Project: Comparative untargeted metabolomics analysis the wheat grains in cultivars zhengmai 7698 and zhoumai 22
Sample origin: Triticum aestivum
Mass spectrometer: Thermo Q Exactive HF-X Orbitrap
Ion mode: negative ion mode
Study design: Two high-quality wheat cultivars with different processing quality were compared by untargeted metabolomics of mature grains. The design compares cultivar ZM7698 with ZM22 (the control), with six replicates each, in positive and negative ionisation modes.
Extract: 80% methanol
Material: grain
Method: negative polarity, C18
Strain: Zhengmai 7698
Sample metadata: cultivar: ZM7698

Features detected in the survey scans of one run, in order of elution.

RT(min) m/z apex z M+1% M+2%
8.84 426.9233 1.0e6 - - -
8.85 515.3225 7.4e6 1 29 6
8.85 390.2862 3.6e6 1 21 -
8.85 253.0927 1.3e6 - - -
8.86 699.3817 2.6e6 1 35 -
8.86 653.3764 2.1e6 1 32 -
8.86 629.3156 1.8e6 1 31 -
8.86 551.2994 1.2e6 1 35 47
8.86 293.2124 1.2e6 - - -
8.87 860.8476 2.3e6 1 16 -
8.87 589.9012 2.2e6 - - -
8.88 724.8730 6.7e6 - - -
8.88 896.5623 6.1e6 - - -
8.88 635.4169 2.7e6 1 37 -
8.88 306.0765 1.9e6 - - -
8.88 1100.5228 1.1e6 1 40 -
8.89 438.2625 2.6e6 1 21 -
8.89 526.3151 1.6e6 1 27 -
8.89 226.9656 1.5e6 - - -
8.91 389.3061 2.6e6 1 32 -
8.91 521.9135 2.5e6 - - -
8.92 597.2922 3.5e6 1 29 -
8.92 1032.5363 1.6e6 - - -
8.92 423.3094 1.3e6 - - -
8.93 356.3252 1.5e6 - - -
8.94 663.2768 3.6e6 1 39 -
8.94 573.3311 1.2e6 - - -
8.94 799.2517 1.1e6 - - -
8.95 323.1896 6.0e6 1 19 -
8.95 387.2178 1.4e6 - - -
8.95 731.2643 1.3e6 1 36 -
8.95 248.9543 1.1e6 - - -
8.96 355.3217 5.7e6 - - -
8.96 972.2554 2.7e6 1 46 -
8.96 1040.2421 2.0e6 1 42 -
8.96 1108.2288 1.4e6 1 49 -
8.96 381.2623 1.1e6 - - -
8.97 313.2747 4.2e6 1 25 -
8.97 584.2984 1.8e6 1 40 -
8.98 768.2932 8.1e6 1 30 8
8.98 836.2807 5.0e6 1 36 11
8.98 904.2679 3.7e6 1 38 -
8.98 554.3012 2.8e6 1 27 33
8.98 952.1903 2.7e6 - - -
8.98 1083.6625 2.6e6 1 51 -
8.98 1345.8931 2.3e6 1 77 64
8.98 505.2570 1.5e6 - - -
8.98 1151.6501 1.4e6 1 59 -
8.98 1267.5588 1.2e6 1 71 -
8.98 606.3031 1.1e6 - - -
8.99 121.0283 7.6e6 - - -
8.99 816.2159 6.3e6 1 35 11
8.99 975.5460 5.7e6 1 57 19
8.99 953.5633 4.4e6 1 50 -
8.99 534.2365 3.9e6 1 22 30
8.99 884.2028 3.8e6 1 33 -
8.99 1063.5983 3.2e6 1 76 17
8.99 1131.5855 2.8e6 1 50 -
8.99 1043.5330 2.5e6 1 67 -
8.99 457.2958 2.4e6 1 40 -
8.99 393.1717 2.2e6 - - -
8.99 1020.1769 1.8e6 - - -
8.99 1111.5191 1.8e6 1 65 -
8.99 1199.5725 1.8e6 1 82 -
8.99 397.3683 1.6e6 - - -
8.99 1325.8259 1.6e6 1 61 55
8.99 674.2231 1.5e6 - - -
8.99 1179.5066 1.4e6 - - -
8.99 602.2242 1.1e6 - - -
9.00 651.4114 6.6e6 1 38 9
9.00 628.2189 1.3e6 - - -
9.00 312.2907 1.2e6 - - -
9.00 784.5112 1.2e6 1 46 -
9.00 560.2313 1.1e6 - - -
9.00 433.2359 7.1e6 1 23 -
9.00 1257.8389 4.5e6 1 81 65
9.00 678.2251 2.6e6 1 32 -
9.00 606.2367 2.0e6 1 34 -
9.00 746.2134 1.4e6 - - -
9.00 696.2061 1.1e6 - - -
9.01 610.2375 5.6e6 1 32 -
9.01 992.6085 2.3e6 1 74 -
9.02 1080.6597 1.4e6 - - -
9.02 476.3412 1.3e6 - - -
9.03 257.2120 7.2e6 1 15 -
9.03 253.0926 7.1e6 - - -
9.03 551.2994 6.2e6 1 34 26
9.03 558.2812 4.1e6 1 39 -
9.03 697.3028 2.4e6 1 42 -
9.03 221.6026 1.5e6 - - -
9.03 415.1455 1.4e6 - - -
9.03 1130.6584 1.2e6 - - -
9.03 605.3546 1.1e6 - - -
9.04 767.3690 5.3e6 1 31 11
9.04 397.1350 3.8e6 1 17 -
9.04 429.1537 1.7e6 - - -
9.04 835.3562 1.6e6 1 40 -
9.04 1342.8882 1.5e6 1 76 60
9.04 626.2686 1.0e6 - - -
9.05 643.2481 2.8e6 1 37 -
9.05 497.1416 1.8e6 - - -
9.05 443.3011 1.6e6 - - -
9.05 565.1285 1.3e6 - - -
9.05 301.2383 1.2e6 - - -
9.05 847.2097 1.1e6 - - -
9.06 489.3066 4.4e6 - - -
9.06 369.2757 3.9e6 1 24 -
9.06 725.3977 2.3e6 1 42 -
9.06 679.3912 2.2e6 1 28 -
9.06 711.2356 2.1e6 1 35 -
9.06 779.2235 1.4e6 - - -
9.07 413.2097 1.9e6 - - -
9.08 380.2806 1.4e6 - - -
9.08 647.2726 1.3e6 - - -
9.08 557.2731 1.2e6 - - -
9.08 1099.5128 1.1e6 - - -
9.09 962.5353 6.0e6 1 55 -
9.09 792.8605 4.2e6 1 14 -
9.09 1031.5260 2.1e6 - - -
9.09 336.2543 1.8e6 - - -
9.09 1234.4835 1.4e6 1 49 -
9.09 1166.4968 1.4e6 1 71 -
9.09 633.4010 1.2e6 - - -
9.10 402.2415 2.5e6 1 22 -
9.10 402.3458 1.3e6 - - -
9.11 325.2747 2.2e6 - - -
9.11 1098.5099 1.9e6 - - -
9.11 588.2533 1.3e6 - - -
9.11 928.8353 1.2e6 - - -
9.12 625.3443 1.9e6 1 36 -
9.13 579.3386 2.1e6 1 33 -
9.13 656.2414 1.2e6 - - -
9.14 466.2938 7.8e6 1 22 -
9.14 121.0283 6.9e6 - - -
9.14 295.2277 5.4e6 1 19 -
9.14 401.3423 4.9e6 - - -
9.14 594.3027 1.9e6 - - -
9.14 363.2153 1.4e6 - - -
9.14 318.9519 1.4e6 - - -
9.15 339.2151 6.3e6 1 19 -
9.15 1030.5229 3.4e6 - - -
9.15 501.2239 1.6e6 - - -
9.16 433.2359 7.9e6 1 22 -
9.16 816.5328 1.2e6 - - -
9.18 690.2764 1.5e6 - - -
9.19 1413.8794 2.4e6 1 73 -
9.19 367.2157 2.0e6 1 25 -
9.19 758.2644 1.1e6 - - -
9.20 469.2569 2.9e6 - - -
9.20 221.5980 2.0e6 - - -
9.20 537.3278 2.0e6 1 37 -
9.21 505.2574 5.7e6 1 28 -
9.21 1355.6112 4.4e6 1 65 24
9.21 459.2963 3.8e6 1 30 -
9.21 564.0905 3.6e6 2 94 -
9.21 572.2964 3.1e6 1 33 -
9.21 224.0688 2.7e6 - - -
9.21 1114.6209 2.2e6 1 62 -
9.21 630.3081 1.9e6 - - -
9.21 504.5247 1.9e6 - - -
9.21 504.1068 1.8e6 - - -
9.21 141.0821 1.7e6 - - -
9.21 531.3170 1.6e6 1 34 -
9.21 608.3577 1.5e6 1 36 -
9.21 563.6338 1.5e6 - - -
9.21 1023.6424 1.5e6 - - -
9.21 221.5967 1.3e6 - - -
9.21 459.2519 1.2e6 - - -
9.21 565.0393 1.0e6 - - -
9.21 565.5886 1.0e6 - - -
9.22 1287.6237 7.3e6 1 60 28
9.22 564.0746 3.2e6 - - -
9.22 313.0784 3.1e6 - - -
9.22 225.0072 3.0e6 - - -
9.22 299.0260 2.8e6 1 18 -
9.22 622.2894 2.2e6 1 53 38
9.22 504.5155 1.8e6 - - -
9.22 120.4073 1.7e6 - - -
9.22 605.3547 1.6e6 - - -
9.22 1491.5848 1.5e6 - - -
9.22 447.0641 1.5e6 - - -
9.22 141.0857 1.2e6 - - -
9.22 120.5188 1.1e6 - - -
9.23 663.2767 4.2e6 1 33 -
9.23 297.0468 1.7e6 - - -
9.23 1415.8887 1.5e6 - - -
9.23 694.2883 1.5e6 - - -
9.23 563.3806 1.5e6 - - -
9.23 1234.8423 1.4e6 - - -
9.23 731.2637 1.2e6 - - -
9.23 762.2761 1.1e6 - - -
9.24 165.0399 5.4e6 - - -
9.24 350.2698 4.0e6 1 28 -
9.24 1000.7378 3.3e6 - - -
9.24 149.0085 3.2e6 - - -
9.24 224.0268 2.9e6 - - -
9.24 1423.5990 2.9e6 1 63 24
9.24 373.0449 2.7e6 1 37 -
9.24 225.0247 2.1e6 - - -
9.24 564.2339 2.0e6 1 32 -
